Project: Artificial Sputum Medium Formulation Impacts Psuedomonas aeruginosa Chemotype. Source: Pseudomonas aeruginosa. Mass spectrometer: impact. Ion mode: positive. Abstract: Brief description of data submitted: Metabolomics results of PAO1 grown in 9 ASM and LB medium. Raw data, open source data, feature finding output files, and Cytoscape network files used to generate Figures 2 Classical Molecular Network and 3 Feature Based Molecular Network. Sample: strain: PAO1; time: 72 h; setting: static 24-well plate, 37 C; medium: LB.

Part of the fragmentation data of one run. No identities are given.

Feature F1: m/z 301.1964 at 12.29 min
(301.1971,999) / (299.3552,36) / (299.1788,40) / (269.2662,35) / (240.2338,131) / (197.0548,38) / (157.0832,58) / (118.0728,35) / (117.0686,58) / (107.0768,34)

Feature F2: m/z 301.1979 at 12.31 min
(301.1980,999) / (255.1578,127) / (231.1371,50) / (219.1385,46) / (212.1268,52) / (211.1309,48) / (202.0883,56) / (174.0578,49) / (163.0266,44) / (162.0512,48) / (159.1128,52) / (157.0836,47) / (117.0688,100)

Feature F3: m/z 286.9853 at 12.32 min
(266.1583,85) / (240.2754,104) / (210.0797,167) / (201.0782,85) / (189.0741,256) / (188.0683,140) / (186.0542,582) / (185.0860,99) / (176.0674,144) / (175.0612,999) / (174.9105,91) / (174.0599,207) / (163.0567,127) / (130.0286,95) / (123.0114,114)

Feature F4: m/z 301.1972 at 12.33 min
(301.1979,999) / (261.1071,58) / (255.1572,124) / (225.1187,55) / (223.1225,55) / (216.0980,50) / (203.1329,45) / (188.0709,51) / (177.0680,49) / (165.1661,46) / (159.1162,51) / (141.0282,82) / (120.9907,66)

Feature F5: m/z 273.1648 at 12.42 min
(273.1649,999) / (232.0593,121) / (215.1275,97) / (197.1147,54) / (186.0542,65) / (177.0801,76) / (175.0830,62) / (175.0607,48) / (159.0686,83) / (144.9900,55) / (100.0731,46)

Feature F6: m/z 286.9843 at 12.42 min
(244.1685,143) / (210.0791,310) / (203.1704,130) / (202.0799,186) / (200.0856,133) / (195.0911,133) / (189.0798,253) / (188.0705,563) / (186.0551,709) / (176.0663,343) / (175.0632,999) / (159.0666,146) / (157.0813,133) / (132.0415,183) / (130.0697,160) / (104.9906,140)

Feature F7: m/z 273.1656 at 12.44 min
(273.1677,999) / (233.0625,77) / (232.0592,268) / (186.0556,86) / (178.0494,55) / (175.0634,94) / (160.0692,54) / (144.9923,90)

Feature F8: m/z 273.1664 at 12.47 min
(273.1672,999) / (250.1533,48) / (237.1815,38) / (232.0607,300) / (200.1282,40) / (188.0712,38) / (181.0878,37) / (179.1436,55) / (175.0662,50) / (160.0712,45) / (151.0767,51) / (144.9894,152) / (132.9857,41) / (90.9760,61) / (81.0700,46)

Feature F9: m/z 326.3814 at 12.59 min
(326.3824,999) / (281.1913,5) / (271.1566,7) / (268.2658,8) / (248.0179,6) / (243.1257,5) / (243.0322,6) / (213.1152,5) / (210.0816,10) / (187.2272,32) / (186.9506,6) / (186.2245,193) / (184.9858,6) / (184.8952,14) / (184.2084,14) / (162.0957,6) / (160.0396,6) / (157.0506,7) / (139.0000,6) / (132.9879,6) / (104.9956,32) / (80.9465,10)

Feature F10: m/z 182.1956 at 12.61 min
(182.1962,999) / (163.1367,56) / (142.0674,66) / (133.0846,59) / (124.0911,114) / (123.1046,52) / (83.0865,316) / (80.9494,55)

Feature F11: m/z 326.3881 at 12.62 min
(326.3879,999) / (323.7097,6) / (282.0653,5) / (246.9637,9) / (245.9662,6) / (244.9641,17) / (232.0707,14) / (212.2096,6) / (187.2307,32) / (187.0016,13) / (186.2276,243) / (184.8957,55) / (184.2117,22) / (163.0427,8) / (135.0102,11) / (104.9950,33) / (82.9481,8) / (80.9509,27) / (71.0873,18) / (62.9825,6) / (58.0680,5) / (57.0716,6)

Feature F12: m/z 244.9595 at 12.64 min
(229.0538,49) / (213.2183,53) / (187.0040,51) / (184.8945,130) / (164.9281,61) / (163.0379,82) / (163.0065,48) / (162.9543,88) / (159.0731,58) / (148.0873,96) / (124.0896,118) / (118.0901,57) / (104.9941,567) / (82.9472,173) / (80.9495,999)

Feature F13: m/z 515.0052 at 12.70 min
(270.0014,27) / (268.9972,501) / (210.0509,15) / (187.9980,43) / (186.9941,999) / (105.9950,16) / (104.9916,532)

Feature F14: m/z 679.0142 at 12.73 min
(515.0081,16) / (433.0042,111) / (374.0580,10) / (351.0028,50) / (348.8966,17) / (271.0034,31) / (270.0029,81) / (268.9987,999) / (228.9841,12) / (210.0518,19) / (187.9986,21) / (186.9955,524) / (176.0667,16) / (104.9925,119)

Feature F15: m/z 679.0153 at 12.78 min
(519.2624,12) / (515.0104,29) / (434.0130,19) / (433.0058,134) / (430.9003,13) / (352.0092,16) / (351.0023,49) / (271.0059,13) / (270.0042,71) / (268.9992,999) / (266.8936,17) / (244.9557,18) / (228.9846,17) / (187.9984,33) / (186.9960,500) / (104.9933,104)

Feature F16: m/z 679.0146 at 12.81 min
(519.2603,15) / (515.0073,16) / (434.0085,18) / (433.0056,127) / (351.0037,61) / (271.0037,16) / (270.0028,73) / (268.9986,999) / (246.9540,16) / (244.9574,20) / (228.9859,18) / (188.9720,16) / (187.9997,17) / (186.9956,443) / (104.9922,125)

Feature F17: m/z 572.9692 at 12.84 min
(410.9571,40) / (387.0544,37) / (333.1100,36) / (329.2433,52) / (328.0401,52) / (326.8555,40) / (315.2870,39) / (291.9521,36) / (271.0063,75) / (270.0059,54) / (269.0001,661) / (266.8947,99) / (246.9513,132) / (245.9650,52) / (244.9550,589) / (228.9852,73) / (188.0010,55) / (186.9960,999) / (184.8871,82) / (167.0124,75) / (166.0202,37) / (164.0309,117) / (162.9499,51) / (162.0494,153) / (140.0664,38) / (120.9883,35) / (104.9922,628) / (80.9510,65)

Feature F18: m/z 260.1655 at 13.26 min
(260.1643,999) / (229.8951,51) / (219.8785,41) / (179.1483,46) / (177.0643,46) / (175.0620,297) / (172.0807,51) / (171.8780,48) / (170.9918,42) / (162.9813,128) / (160.9513,43) / (157.9812,54) / (156.9855,45) / (156.9047,45) / (152.9819,40) / (151.9771,90) / (148.0820,55) / (147.0674,121) / (145.9888,48) / (139.9986,41) / (138.9587,54) / (133.9738,43) / (133.0519,67) / (128.9674,63) / (127.9870,46) / (116.9851,45) / (110.9552,94) / (98.9757,165)

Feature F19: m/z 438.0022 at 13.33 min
(356.7419,58) / (351.7580,91) / (348.1591,58) / (340.9643,64) / (333.9906,999) / (332.9889,155) / (324.1221,67) / (321.0008,63) / (307.9830,60) / (307.0178,132) / (300.0035,140) / (293.0419,64) / (292.9692,58) / (290.0107,202) / (289.0089,716) / (287.0129,95) / (284.9247,63) / (279.9325,60) / (256.9632,87) / (252.9483,68) / (241.9066,58) / (226.1320,65) / (191.0169,58) / (182.9339,67) / (147.1171,65) / (146.0592,63) / (146.0288,67) / (86.0956,64)
